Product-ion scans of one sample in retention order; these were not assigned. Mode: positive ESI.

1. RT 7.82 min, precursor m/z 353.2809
(197.2296; 25)
(290.2730; 30)
(313.1419; 25)
(321.3187; 25)
(325.7285; 30)
(334.3106; 46)
(338.3405; 100)
(339.3406; 25)
(344.2130; 25)
(350.1812; 32)

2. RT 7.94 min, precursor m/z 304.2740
(107.0833; 56)
(162.8150; 59)
(175.1529; 48)
(198.2285; 57)
(220.9092; 52)
(223.0969; 100)
(242.1485; 64)
(287.6860; 53)
(302.1306; 62)
(302.2440; 74)

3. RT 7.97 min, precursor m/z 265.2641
(94.9010; 27)
(121.0998; 42)
(135.1118; 28)
(137.1288; 27)
(151.1494; 43)
(163.1472; 54)
(236.0668; 26)
(237.1348; 27)
(247.2449; 100)
(248.2427; 50)

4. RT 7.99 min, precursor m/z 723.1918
(184.0743; 17)
(301.2519; 100)
(301.7529; 27)
(302.2557; 11)
(310.2594; 7)
(441.8865; 23)
(442.3867; 20)
(582.5210; 29)
(583.0243; 15)
(583.5249; 11)

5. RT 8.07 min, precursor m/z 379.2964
(166.0050; 93)
(174.9898; 100)
(194.1186; 93)
(250.0853; 89)
(254.1762; 95)
(259.9496; 91)
(289.9278; 93)
(294.1094; 78)
(358.1338; 85)
(376.2806; 82)

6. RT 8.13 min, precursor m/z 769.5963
(146.9845; 12)
(184.0727; 100)
(599.4979; 12)
(724.4867; 10)
(756.5508; 16)
(757.5532; 9)
(760.5833; 12)
(761.5904; 12)
(766.5644; 11)
(769.5952; 8)

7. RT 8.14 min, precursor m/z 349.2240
(115.0494; 92)
(121.0998; 86)
(127.9188; 74)
(163.1160; 77)
(178.9916; 83)
(239.2381; 85)
(304.2536; 100)
(306.2627; 78)
(311.3845; 83)
(328.1896; 82)

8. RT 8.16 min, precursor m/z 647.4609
(207.0212; 5)
(327.2102; 6)
(343.1939; 100)
(344.1983; 27)
(345.1986; 9)
(361.1645; 5)
(361.2037; 17)
(362.2055; 17)
(366.2302; 6)
(415.2641; 5)

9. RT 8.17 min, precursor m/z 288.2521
(105.0686; 69)
(116.0610; 54)
(143.0837; 48)
(157.1006; 78)
(161.0947; 74)
(175.1112; 80)
(203.1835; 50)
(241.0107; 57)
(269.2234; 100)
(269.2579; 48)

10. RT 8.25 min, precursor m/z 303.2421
(133.1054; 100)
(145.1044; 81)
(158.9731; 68)
(194.2267; 66)
(233.2205; 65)
(243.0535; 67)
(255.1032; 81)
(265.1622; 66)
(275.0426; 70)
(284.0366; 66)

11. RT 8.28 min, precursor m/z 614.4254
(175.0213; 10)
(196.0205; 21)
(275.0736; 12)
(277.0858; 18)
(330.1308; 13)
(333.1744; 11)
(334.1584; 100)
(335.1629; 52)
(337.1656; 26)
(353.1700; 14)

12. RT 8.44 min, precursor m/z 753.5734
(146.9815; 100)
(184.0733; 28)
(239.2351; 14)
(441.2376; 11)
(478.3337; 10)
(551.4996; 74)
(573.4852; 92)
(574.4893; 23)
(697.4755; 92)
(698.4772; 28)

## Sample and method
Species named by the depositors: Homo sapiens
MS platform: maXis
Preparation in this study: Samples extracted with ethyl acetate or methanol; analysed by LC-MS/MS on a maXis qTOF instrument.
Clinical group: cystic fibrosis
Extract: ethyl acetate
Study: Lung cysticFibrosis tandemMS
